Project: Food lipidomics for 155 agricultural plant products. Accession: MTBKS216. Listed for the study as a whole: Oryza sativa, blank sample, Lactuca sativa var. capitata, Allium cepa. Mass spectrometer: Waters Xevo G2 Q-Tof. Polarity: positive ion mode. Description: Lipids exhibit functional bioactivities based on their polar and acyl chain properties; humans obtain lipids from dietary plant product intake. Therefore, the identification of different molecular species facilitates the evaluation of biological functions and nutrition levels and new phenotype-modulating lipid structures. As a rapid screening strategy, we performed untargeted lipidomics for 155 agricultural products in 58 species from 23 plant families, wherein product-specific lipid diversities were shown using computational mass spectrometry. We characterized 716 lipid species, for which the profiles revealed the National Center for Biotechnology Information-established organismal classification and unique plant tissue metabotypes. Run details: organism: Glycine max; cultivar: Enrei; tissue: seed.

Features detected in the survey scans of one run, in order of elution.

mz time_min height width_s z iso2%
244.1546 13.38 8.0e2 4 - -
215.1276 13.38 5.9e2 6 - -
111.0826 13.38 5.6e2 13 - -
119.0904 13.39 1.0e3 2 - -
211.0945 13.39 9.5e2 7 - -
258.1214 13.39 7.0e2 2 - -
171.1009 13.40 9.4e2 4 - -
157.0857 13.40 9.6e2 9 - -
223.1327 13.40 6.9e2 4 - -
260.1419 13.40 6.7e2 3 - -
228.1342 13.40 6.2e2 2 - -
253.1784 13.40 5.8e2 2 - -
199.0951 13.42 5.8e2 7 - -
229.1438 13.42 1.2e3 6 - -
255.1248 13.42 7.9e2 2 - -
183.1363 13.42 7.7e2 2 - -
251.1756 13.42 5.9e2 5 - -
239.1303 13.42 1.4e3 2 - -
102.0894 13.42 6.8e2 2 - -
113.0611 13.42 6.8e2 7 - -
245.1423 13.42 6.3e2 4 - -
185.0819 13.43 8.8e2 4 - -
241.1435 13.43 7.7e2 5 - -
181.1254 13.43 6.7e2 2 - -
137.0967 13.43 6.3e2 8 - -
241.1040 13.43 5.6e2 4 - -
255.1599 13.43 1.3e3 7 - -
197.1151 13.43 7.2e2 5 - -
237.1920 13.43 6.3e2 1 - -
223.1371 13.43 5.7e2 4 - -
237.1449 13.44 7.7e2 5 - -
141.0943 13.44 7.3e2 2 - -
251.1889 13.44 7.2e2 5 - -
201.1117 13.44 1.1e3 3 - -
141.0908 13.44 8.5e2 4 - -
274.1646 13.45 1.0e3 2 - -
246.1724 13.45 8.6e2 2 - -
267.1535 13.45 7.2e2 5 - -
167.1073 13.45 1.1e3 17 - -
195.0979 13.45 9.1e2 2 - -
145.9851 13.45 6.2e2 2 - -
134.1154 13.45 6.1e2 2 - -
269.1694 13.45 8.2e2 2 - -
182.1917 13.45 5.9e2 8 - -
327.1764 13.45 5.8e2 2 - -
139.0522 13.46 1.2e3 3 - -
123.0802 13.46 1.0e3 3 - -
244.1164 13.46 7.6e2 2 - -
237.1504 13.46 6.8e2 2 - -
215.1251 13.46 6.3e2 2 - -
260.1491 13.46 1.2e3 5 - -
255.1549 13.46 1.1e3 5 - -
234.1276 13.46 5.5e2 1 - -
257.1360 13.46 5.5e2 3 - -
245.1370 13.47 1.1e3 4 1 -
105.9565 13.47 7.0e2 2 - -
195.1254 13.47 9.6e2 3 - -
318.1890 13.47 9.5e2 2 - -
187.0945 13.47 6.6e2 2 - -
165.0986 13.48 8.9e2 1 - -
251.1306 13.48 5.9e2 2 - -
253.1425 13.48 1.2e3 10 - -
199.1685 13.48 6.1e2 3 - -
197.1500 13.48 5.7e2 2 - -
184.1068 13.48 5.6e2 2 - -
288.1802 13.48 1.0e3 5 - -
209.1168 13.48 9.7e2 4 1 -
245.1416 13.48 9.7e2 2 - -
391.2821 13.49 6.9e2 3 - -
279.1638 13.49 6.5e2 3 - -
199.0957 13.49 8.2e2 3 - -
255.1240 13.49 6.1e2 2 - -
223.1321 13.49 5.9e2 3 - -
157.0848 13.50 1.3e3 3 - -
251.1772 13.50 1.2e3 2 - -
145.9835 13.50 7.8e2 2 - -
141.0853 13.50 6.0e2 2 - -
228.1969 13.51 1.2e3 3 - -
234.1349 13.51 8.9e2 4 - -
271.1821 13.51 8.4e2 3 - -
101.0631 13.51 5.6e2 2 - -
255.1632 13.51 1.2e3 2 - -
139.0457 13.51 1.0e3 2 - -
255.1950 13.51 6.6e2 9 - -
169.1227 13.51 5.6e2 7 - -
231.1213 13.51 5.6e2 2 - -
215.1264 13.51 8.3e2 3 - -
225.1839 13.51 7.0e2 1 - -
262.1592 13.51 6.7e2 2 - -
257.1383 13.51 5.9e2 4 - -
260.1501 13.52 1.2e3 9 - -
193.1198 13.52 6.5e2 2 - -
170.1257 13.52 1.0e3 1 - -
239.1252 13.52 8.7e2 3 - -
229.1448 13.53 1.3e3 4 - -
121.1009 13.53 1.1e3 2 - -
139.0766 13.53 9.9e2 6 - -
253.1446 13.53 1.2e3 10 - -
225.1190 13.53 1.1e3 2 - -
271.1517 13.53 1.0e3 1 - -
185.1173 13.53 1.0e3 7 - -
209.1195 13.53 9.0e2 2 - -
211.1002 13.53 6.6e2 3 - -
318.1983 13.53 6.3e2 3 - -
129.1015 13.54 6.9e2 3 - -
245.1441 13.54 8.5e2 3 - -
228.1327 13.54 7.5e2 3 - -
139.1156 13.54 6.1e2 1 - -
262.1716 13.54 5.8e2 3 - -
103.9560 13.54 1.4e3 9 - -
255.1239 13.54 8.0e2 3 - -
195.1451 13.54 6.5e2 2 - -
173.0782 13.54 6.2e2 3 - -
127.0749 13.55 9.7e2 2 - -
181.0885 13.55 7.9e2 2 - -
243.1214 13.55 7.4e2 3 - -
109.0627 13.55 1.1e3 1 - -
274.1727 13.55 6.4e2 3 - -
141.0894 13.55 5.8e2 2 - -
170.1292 13.56 1.9e3 11 - -
167.1050 13.56 1.2e3 9 - -
239.1282 13.56 1.1e3 5 - -
209.1164 13.56 9.3e2 6 - -
199.0955 13.56 8.1e2 2 - -
187.1306 13.56 6.3e2 4 - -
239.1617 13.56 5.8e2 3 - -
215.1672 13.56 5.8e2 1 - -
155.1068 13.56 1.6e3 12 - -
225.1509 13.57 6.9e2 8 - -
197.1161 13.57 8.1e2 4 - -
213.1518 13.57 8.0e2 2 - -
239.1669 13.57 7.6e2 2 - -
223.1357 13.57 7.5e2 4 - -
271.1521 13.57 5.6e2 2 - -
157.0866 13.57 1.3e3 11 - -
211.0964 13.57 1.3e3 4 - -
130.1582 13.57 9.1e2 1 - -
115.0766 13.57 7.7e2 10 - -
316.1773 13.57 7.1e2 2 - -
245.1364 13.57 6.3e2 2 - -
203.0923 13.57 5.7e2 2 - -
237.1474 13.58 1.4e3 1 - -
215.1302 13.58 8.3e2 4 - -
287.1830 13.58 7.3e2 1 - -
181.1234 13.58 7.0e2 1 - -
244.1492 13.58 5.8e2 2 - -
225.1123 13.58 1.1e3 7 - -
267.1518 13.58 1.0e3 4 - -
229.1093 13.58 7.6e2 2 - -
211.1019 13.58 6.9e2 2 - -
220.1206 13.58 6.6e2 2 - -
175.1147 13.58 6.3e2 2 - -
182.1928 13.59 7.2e2 5 - -
223.1322 13.59 6.7e2 2 - -
213.1113 13.59 1.1e3 2 - -
299.1549 13.59 5.8e2 1 - -
139.0508 13.60 1.4e3 5 - -
241.1450 13.60 9.8e2 2 - -
185.1215 13.60 7.7e2 3 - -
304.1791 13.60 6.3e2 2 - -
279.1597 13.60 5.7e2 2 - -
139.0404 13.60 9.5e2 2 - -
225.1463 13.60 7.6e2 3 - -
288.1763 13.60 5.8e2 3 - -
302.1953 13.60 6.7e2 6 - -
117.0889 13.60 6.5e2 3 - -
255.1605 13.61 1.3e3 9 - -
244.1572 13.61 7.6e2 4 - -
187.0964 13.61 1.3e3 2 - -
255.1876 13.61 1.0e3 1 - -
179.1069 13.61 9.4e2 2 - -
197.1188 13.61 8.8e2 9 - -
267.1553 13.61 7.1e2 2 - -
213.1108 13.62 1.4e3 2 - -
167.1081 13.62 9.3e2 6 - -
111.0821 13.62 7.6e2 5 - -
225.1158 13.62 6.5e2 3 - -
255.1558 13.63 1.2e3 3 - -
185.1171 13.63 1.0e3 1 - -
276.1846 13.63 7.3e2 2 - -
181.0865 13.63 5.9e2 7 - -
271.1907 13.63 5.9e2 5 - -
195.1008 13.63 7.0e2 4 - -
143.0718 13.63 6.1e2 2 - -
155.1059 13.63 1.3e3 7 - -
151.0977 13.63 6.8e2 3 - -
215.1318 13.63 6.0e2 1 - -
139.0776 13.64 6.8e2 4 - -
318.1921 13.64 6.8e2 4 - -
301.1667 13.64 6.5e2 1 - -
211.0942 13.64 1.3e3 3 - -
297.1722 13.64 6.8e2 2 - -
271.1532 13.65 9.4e2 3 - -
274.1625 13.65 8.8e2 8 - -
220.1182 13.65 8.0e2 1 - -
129.0542 13.65 7.3e2 2 - -
183.1396 13.65 6.2e2 2 - -
229.1440 13.66 1.5e3 13 - -
228.1948 13.66 1.1e3 5 - -
179.1099 13.66 8.5e2 5 - -
